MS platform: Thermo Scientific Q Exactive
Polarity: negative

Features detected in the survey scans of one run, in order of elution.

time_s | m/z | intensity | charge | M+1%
135 | 368.263 | 2.3e5 | - | -
135 | 215.165 | 1.4e6 | - | -
135 | 382.332 | 1.1e6 | - | -
135 | 327.010 | 6.6e5 | - | -
135 | 469.342 | 4.4e5 | - | -
135 | 465.395 | 4.0e5 | - | -
135 | 551.431 | 3.1e5 | - | -
135 | 551.468 | 2.7e5 | - | -
135 | 511.437 | 2.5e5 | - | -
135 | 658.492 | 2.5e5 | - | -
135 | 269.067 | 2.2e5 | - | -
135 | 467.301 | 2.2e5 | - | -
135 | 411.202 | 2.2e5 | - | -
135 | 185.082 | 2.0e5 | - | -
135 | 103.040 | 1.9e5 | - | -
136 | 277.145 | 1.4e6 | 1 | 17
136 | 243.197 | 7.3e5 | - | -
136 | 233.155 | 4.3e5 | - | -
136 | 565.448 | 3.1e5 | - | -
136 | 415.271 | 2.8e5 | - | -
136 | 479.374 | 2.7e5 | - | -
136 | 287.186 | 2.6e5 | - | -
136 | 497.421 | 2.3e5 | - | -
136 | 326.315 | 2.2e5 | - | -
136 | 245.067 | 2.2e5 | - | -
136 | 357.302 | 2.2e5 | - | -
136 | 499.364 | 2.1e5 | - | -
136 | 342.247 | 5.1e5 | - | -
136 | 330.243 | 5.1e5 | - | -
136 | 171.012 | 4.7e5 | - | -
136 | 347.134 | 4.4e5 | - | -
136 | 635.506 | 4.4e5 | - | -
136 | 356.253 | 3.4e5 | - | -
136 | 481.426 | 3.4e5 | - | -
136 | 285.135 | 3.1e5 | - | -
136 | 457.317 | 2.7e5 | - | -
136 | 438.367 | 2.6e5 | - | -
136 | 253.145 | 2.5e5 | - | -
136 | 295.192 | 2.4e5 | - | -
136 | 415.161 | 2.4e5 | - | -
136 | 368.317 | 1.5e6 | 1 | 28
136 | 423.348 | 8.9e5 | - | -
136 | 351.327 | 6.6e5 | - | -
136 | 392.317 | 6.4e5 | - | -
136 | 657.488 | 6.3e5 | - | -
136 | 263.131 | 5.8e5 | - | -
136 | 187.061 | 3.9e5 | - | -
136 | 537.380 | 3.6e5 | - | -
136 | 400.279 | 3.6e5 | - | -
136 | 495.333 | 3.3e5 | - | -
136 | 413.182 | 3.0e5 | - | -
136 | 383.336 | 2.9e5 | - | -
136 | 371.316 | 2.7e5 | - | -
136 | 383.135 | 2.6e5 | - | -
136 | 382.342 | 1.3e6 | - | -
136 | 335.296 | 1.2e6 | - | -
136 | 633.489 | 1.1e6 | 1 | 59
136 | 509.421 | 8.8e5 | 1 | 36
136 | 367.322 | 7.5e5 | - | -
136 | 469.390 | 6.7e5 | - | -
136 | 281.103 | 6.3e5 | - | -
136 | 626.271 | 5.7e5 | - | -
136 | 407.317 | 5.6e5 | - | -
136 | 465.359 | 5.6e5 | - | -
136 | 358.284 | 4.8e5 | - | -
136 | 659.504 | 4.4e5 | - | -
136 | 523.364 | 4.0e5 | - | -
136 | 273.099 | 3.4e5 | - | -
137 | 169.087 | 1.3e6 | - | -
137 | 613.521 | 1.3e6 | - | -
137 | 437.364 | 1.1e6 | - | -
137 | 455.375 | 7.4e5 | - | -
137 | 325.217 | 6.6e5 | - | -
137 | 453.359 | 5.9e5 | - | -
137 | 284.120 | 5.3e5 | - | -
137 | 411.239 | 4.3e5 | - | -
137 | 215.056 | 3.7e5 | - | -
137 | 469.281 | 3.6e5 | - | -
137 | 509.348 | 3.3e5 | - | -
137 | 495.369 | 3.1e5 | - | -
137 | 229.181 | 1.1e6 | - | -
137 | 451.343 | 1.1e6 | - | -
137 | 223.098 | 8.1e5 | - | -
137 | 201.077 | 5.2e5 | - | -
137 | 323.295 | 4.7e5 | - | -
137 | 437.291 | 4.1e5 | - | -
137 | 427.196 | 3.9e5 | - | -
137 | 539.395 | 3.8e5 | - | -
137 | 359.207 | 3.8e5 | - | -
137 | 457.281 | 3.7e5 | - | -
137 | 609.489 | 1.4e6 | 1 | 39
137 | 363.210 | 9.2e5 | - | -
137 | 615.535 | 6.3e5 | - | -
137 | 493.390 | 5.9e5 | - | -
137 | 369.119 | 5.3e5 | - | -
137 | 801.491 | 5.3e5 | - | -
137 | 345.292 | 4.9e5 | - | -
137 | 366.271 | 4.5e5 | - | -
137 | 785.498 | 3.9e5 | - | -
138 | 612.508 | 1.5e6 | - | -
138 | 286.604 | 1.2e6 | - | -
138 | 399.221 | 1.2e6 | - | -
138 | 591.535 | 9.8e5 | - | -
138 | 225.113 | 8.2e5 | - | -
138 | 385.236 | 6.3e5 | - | -
138 | 96.960 | 6.2e5 | - | -
138 | 614.524 | 5.8e5 | - | -
138 | 112.972 | 5.3e5 | - | -
138 | 73.250 | 5.0e5 | - | -
138 | 429.250 | 2.1e5 | - | -
138 | 385.223 | 2.1e5 | - | -
138 | 197.082 | 2.0e5 | - | -
138 | 589.519 | 1.4e6 | 1 | 33
138 | 279.379 | 1.2e6 | - | -
138 | 468.377 | 7.9e5 | - | -
138 | 452.347 | 4.8e5 | - | -
138 | 425.218 | 2.0e5 | - | -
138 | 156.996 | 1.2e6 | - | -
138 | 593.551 | 1.0e6 | - | -
138 | 523.400 | 5.9e5 | - | -
138 | 481.390 | 5.7e5 | - | -
138 | 396.320 | 4.8e5 | - | -
138 | 315.233 | 4.6e5 | - | -
138 | 249.021 | 2.8e5 | - | -
138 | 421.333 | 2.6e5 | - | -
139 | 583.473 | 1.5e6 | 1 | 49
139 | 345.282 | 1.2e6 | - | -
139 | 509.385 | 8.5e5 | - | -
139 | 337.275 | 7.8e5 | - | -
139 | 515.305 | 7.0e5 | - | -
139 | 439.379 | 6.7e5 | - | -
139 | 293.248 | 6.2e5 | - | -
139 | 483.405 | 5.3e5 | - | -
139 | 592.539 | 2.7e5 | - | -
139 | 150.056 | 2.5e5 | - | -
139 | 242.911 | 2.3e5 | - | -
139 | 388.156 | 1.2e6 | - | -
139 | 231.051 | 7.9e5 | - | -
139 | 168.066 | 5.7e5 | - | -
139 | 495.406 | 5.0e5 | - | -
139 | 271.082 | 1.5e6 | - | -
139 | 553.520 | 9.8e5 | - | -
139 | 185.082 | 8.0e5 | - | -
139 | 480.279 | 6.0e5 | - | -
139 | 295.082 | 5.9e5 | - | -
139 | 331.104 | 5.3e5 | - | -
139 | 581.551 | 5.1e5 | - | -
139 | 413.145 | 4.9e5 | - | -
139 | 319.242 | 1.5e6 | - | -
139 | 309.170 | 1.4e6 | - | -
139 | 377.236 | 1.1e6 | - | -
139 | 467.338 | 1.0e6 | - | -
139 | 446.328 | 9.5e5 | - | -
139 | 357.119 | 7.3e5 | - | -
139 | 375.311 | 6.1e5 | - | -
139 | 468.341 | 5.4e5 | - | -
139 | 283.627 | 5.3e5 | - | -
140 | 327.109 | 1.4e6 | - | -
140 | 253.108 | 1.1e6 | - | -
140 | 413.328 | 1.1e6 | - | -
140 | 423.311 | 1.0e6 | - | -
140 | 481.353 | 9.3e5 | - | -
140 | 919.563 | 9.3e5 | - | -
140 | 375.221 | 7.6e5 | - | -
140 | 151.040 | 7.3e5 | - | -
140 | 511.400 | 6.1e5 | - | -
140 | 453.322 | 5.5e5 | - | -
140 | 345.228 | 5.2e5 | - | -
140 | 421.299 | 2.8e5 | - | -
140 | 325.275 | 1.6e6 | - | -
140 | 348.203 | 6.6e5 | - | -
140 | 339.109 | 6.3e5 | - | -
140 | 379.286 | 6.0e5 | - | -
140 | 163.040 | 5.7e5 | - | -
140 | 273.062 | 5.5e5 | - | -
140 | 383.135 | 5.2e5 | - | -
140 | 525.416 | 4.8e5 | - | -
140 | 497.312 | 2.1e5 | - | -
140 | 409.296 | 1.6e6 | 1 | 36
140 | 448.137 | 8.5e5 | - | -
140 | 560.477 | 8.4e5 | - | -
140 | 243.051 | 5.8e5 | - | -
140 | 300.190 | 5.7e5 | - | -
140 | 282.154 | 4.4e5 | - | -
140 | 389.159 | 3.3e5 | - | -
141 | 891.530 | 6.4e5 | - | -
141 | 467.301 | 5.7e5 | - | -
141 | 437.328 | 5.5e5 | - | -
141 | 187.098 | 4.6e5 | - | -
141 | 284.115 | 1.6e6 | - | -
141 | 403.197 | 1.5e6 | - | -
141 | 439.343 | 1.3e6 | 1 | 28
141 | 427.344 | 1.2e6 | - | -
141 | 254.623 | 1.1e6 | - | -
141 | 439.307 | 1.0e6 | - | -
141 | 201.150 | 1.0e6 | - | -
141 | 286.209 | 9.6e5 | - | -
141 | 453.395 | 8.4e5 | - | -
141 | 354.273 | 7.0e5 | - | -
141 | 255.632 | 6.9e5 | - | -
141 | 239.202 | 6.1e5 | - | -
141 | 325.094 | 6.1e5 | - | -
141 | 355.322 | 5.8e5 | - | -
141 | 303.406 | 5.5e5 | - | -
141 | 277.182 | 5.3e5 | - | -
141 | 920.565 | 5.3e5 | - | -
141 | 495.333 | 4.9e5 | - | -
141 | 341.672 | 4.7e5 | - | -
141 | 443.265 | 4.7e5 | - | -
141 | 495.370 | 3.6e5 | - | -
141 | 395.244 | 1.1e6 | - | -
141 | 341.306 | 8.9e5 | - | -
141 | 469.354 | 8.8e5 | - | -
141 | 483.370 | 7.4e5 | - | -
141 | 275.046 | 7.2e5 | - | -
141 | 441.358 | 6.9e5 | - | -
141 | 697.319 | 6.5e5 | - | -
141 | 581.515 | 5.1e5 | - | -
141 | 249.150 | 5.1e5 | - | -
141 | 437.291 | 4.8e5 | - | -
141 | 384.312 | 4.6e5 | - | -
141 | 481.318 | 4.6e5 | - | -
141 | 209.118 | 4.5e5 | - | -
141 | 314.206 | 4.4e5 | - | -
141 | 275.202 | 4.0e5 | - | -
141 | 295.154 | 3.3e5 | - | -
142 | 351.220 | 1.6e6 | - | -
142 | 411.312 | 1.1e6 | - | -
142 | 279.386 | 9.6e5 | - | -
142 | 281.403 | 8.5e5 | - | -
142 | 259.155 | 8.5e5 | - | -
142 | 301.239 | 6.8e5 | - | -
142 | 423.276 | 6.4e5 | - | -
142 | 317.250 | 6.0e5 | - | -
142 | 207.139 | 5.7e5 | - | -
142 | 465.322 | 4.4e5 | - | -
142 | 389.291 | 4.2e5 | - | -
142 | 182.046 | 4.0e5 | - | -
142 | 337.129 | 3.9e5 | - | -
142 | 397.151 | 3.8e5 | - | -
142 | 251.201 | 3.4e5 | - | -
142 | 425.291 | 1.3e6 | - | -
142 | 337.239 | 1.2e6 | - | -
142 | 293.139 | 8.6e5 | - | -
142 | 166.051 | 7.2e5 | - | -
142 | 245.140 | 6.8e5 | - | -
142 | 459.224 | 3.8e5 | - | -
142 | 471.224 | 3.7e5 | - | -
142 | 369.265 | 1.6e6 | - | -
142 | 223.171 | 7.9e5 | - | -
142 | 287.222 | 5.4e5 | - | -
142 | 365.234 | 4.6e5 | - | -
142 | 409.260 | 4.5e5 | - | -
142 | 351.255 | 3.4e5 | - | -
142 | 227.056 | 1.4e6 | - | -
142 | 381.265 | 1.1e6 | 1 | 37
142 | 255.392 | 8.4e5 | - | -
142 | 283.450 | 8.2e5 | - | -
142 | 328.163 | 7.7e5 | - | -
142 | 303.145 | 4.0e5 | - | -
142 | 327.291 | 3.3e5 | - | -
142 | 417.213 | 3.0e5 | - | -
143 | 341.170 | 1.0e6 | - | -
143 | 299.222 | 6.1e5 | - | -
143 | 121.031 | 3.7e5 | - | -
143 | 258.154 | 4.1e5 | - | -
143 | 407.317 | 3.9e5 | - | -
143 | 201.040 | 3.8e5 | - | -
143 | 431.192 | 3.8e5 | - | -
143 | 242.122 | 8.1e5 | - | -
143 | 253.123 | 7.6e5 | - | -
143 | 183.066 | 5.6e5 | - | -
143 | 521.385 | 4.8e5 | - | -
143 | 273.207 | 4.8e5 | - | -
143 | 251.969 | 4.3e5 | - | -
144 | 329.170 | 5.4e5 | - | -
144 | 307.119 | 5.2e5 | - | -
144 | 155.035 | 4.7e5 | - | -
144 | 269.067 | 4.7e5 | - | -
144 | 351.182 | 3.8e5 | - | -
144 | 697.291 | 3.7e5 | - | -
144 | 295.228 | 1.5e6 | - | -
144 | 255.106 | 1.1e6 | - | -
144 | 313.275 | 1.1e6 | - | -
144 | 245.103 | 9.5e5 | - | -
144 | 195.139 | 4.0e5 | - | -
144 | 461.364 | 5.2e5 | - | -
144 | 317.212 | 4.8e5 | - | -
144 | 359.223 | 3.6e5 | - | -
145 | 221.082 | 7.4e5 | - | -
145 | 197.155 | 4.5e5 | - | -
145 | 412.352 | 4.4e5 | - | -
145 | 327.155 | 4.1e5 | - | -
145 | 223.098 | 3.3e5 | - | -
145 | 224.028 | 3.3e5 | - | -
145 | 319.228 | 9.8e5 | - | -
145 | 149.010 | 8.3e5 | - | -
145 | 225.113 | 3.6e5 | - | -
145 | 309.207 | 5.2e5 | - | -
145 | 328.222 | 4.4e5 | - | -
145 | 122.033 | 3.4e5 | - | -
145 | 443.248 | 3.3e5 | - | -
145 | 485.349 | 2.7e5 | - | -
146 | 233.155 | 1.5e6 | - | -
146 | 411.348 | 1.4e6 | - | -
146 | 179.012 | 5.9e5 | - | -
146 | 293.213 | 4.1e5 | - | -
146 | 296.231 | 2.7e5 | - | -
146 | 467.265 | 2.4e5 | - | -
146 | 166.040 | 8.6e5 | - | -
146 | 186.158 | 3.9e5 | - | -
146 | 352.125 | 3.0e5 | - | -
146 | 244.101 | 6.0e5 | - | -
146 | 425.364 | 5.8e5 | - | -
146 | 316.185 | 4.5e5 | - | -
146 | 167.038 | 5.5e5 | - | -
147 | 274.102 | 7.8e5 | - | -
147 | 151.076 | 3.3e5 | - | -
147 | 215.129 | 3.1e5 | - | -
147 | 309.098 | 2.6e5 | - | -
147 | 399.311 | 1.5e6 | 1 | 24
147 | 923.505 | 8.5e5 | 1 | 52
147 | 225.062 | 6.0e5 | - | -
147 | 258.143 | 5.6e5 | - | -
147 | 166.044 | 3.4e5 | - | -
147 | 300.154 | 3.0e5 | - | -
147 | 285.244 | 7.6e5 | - | -
147 | 497.385 | 6.9e5 | - | -
147 | 265.181 | 6.6e5 | - | -
147 | 267.197 | 5.3e5 | - | -
147 | 317.197 | 3.9e5 | - | -
147 | 281.213 | 3.5e5 | - | -
148 | 315.075 | 1.2e6 | - | -
148 | 208.062 | 5.5e5 | - | -
148 | 303.182 | 3.5e5 | - | -
148 | 295.192 | 1.2e6 | - | -
148 | 353.233 | 9.9e5 | - | -
148 | 213.041 | 5.0e5 | - | -
148 | 183.139 | 3.7e5 | - | -
148 | 356.253 | 5.1e5 | - | -
148 | 411.203 | 4.8e5 | - | -
148 | 140.919 | 4.0e5 | - | -
149 | 613.506 | 1.3e6 | - | -
149 | 91.022 | 1.1e6 | - | -
149 | 312.227 | 9.8e5 | - | -
149 | 441.323 | 9.6e5 | - | -
149 | 221.155 | 8.1e5 | - | -
149 | 499.365 | 6.0e5 | - | -
149 | 511.364 | 4.6e5 | - | -
149 | 343.150 | 3.9e5 | - | -
149 | 339.218 | 1.6e6 | - | -
149 | 253.181 | 1.4e6 | - | -
149 | 397.260 | 1.3e6 | - | -
149 | 231.124 | 1.1e6 | - | -
149 | 411.275 | 8.8e5 | - | -
149 | 527.359 | 6.2e5 | - | -
149 | 270.618 | 4.5e5 | - | -
149 | 337.202 | 4.4e5 | - | -
149 | 142.917 | 3.9e5 | - | -
149 | 383.317 | 1.5e6 | - | -
149 | 469.317 | 1.0e6 | - | -
149 | 455.302 | 9.3e5 | - | -
149 | 370.305 | 7.4e5 | - | -
149 | 297.048 | 7.3e5 | - | -
149 | 384.248 | 4.3e5 | - | -
149 | 217.108 | 4.3e5 | - | -
150 | 209.155 | 1.3e6 | - | -
150 | 425.254 | 8.7e5 | - | -
150 | 439.270 | 7.6e5 | - | -
150 | 453.286 | 6.7e5 | - | -
150 | 529.446 | 6.0e5 | - | -
150 | 260.122 | 5.8e5 | - | -
150 | 525.343 | 5.4e5 | - | -
150 | 541.374 | 5.3e5 | - | -
150 | 203.056 | 5.1e5 | - | -
150 | 191.071 | 4.3e5 | - | -
150 | 479.374 | 1.4e6 | - | -
150 | 483.296 | 1.2e6 | - | -
150 | 483.333 | 9.6e5 | - | -
150 | 541.338 | 6.7e5 | - | -
150 | 527.323 | 5.6e5 | - | -
150 | 467.244 | 5.2e5 | - | -
150 | 225.077 | 4.7e5 | - | -
150 | 213.113 | 4.4e5 | - | -
150 | 342.201 | 4.4e5 | - | -
150 | 427.306 | 1.1e6 | - | -
150 | 515.432 | 7.9e5 | - | -
150 | 539.395 | 6.7e5 | - | -
150 | 454.172 | 6.6e5 | - | -
150 | 443.301 | 7.6e5 | - | -
151 | 415.270 | 1.1e6 | - | -
151 | 417.641 | 9.6e5 | - | -
151 | 471.332 | 8.8e5 | - | -
151 | 485.312 | 8.7e5 | - | -
151 | 723.597 | 8.3e5 | - | -
151 | 497.311 | 8.2e5 | - | -
151 | 585.474 | 7.8e5 | - | -
151 | 365.197 | 7.7e5 | - | -
151 | 497.349 | 7.3e5 | - | -
151 | 224.028 | 5.9e5 | - | -
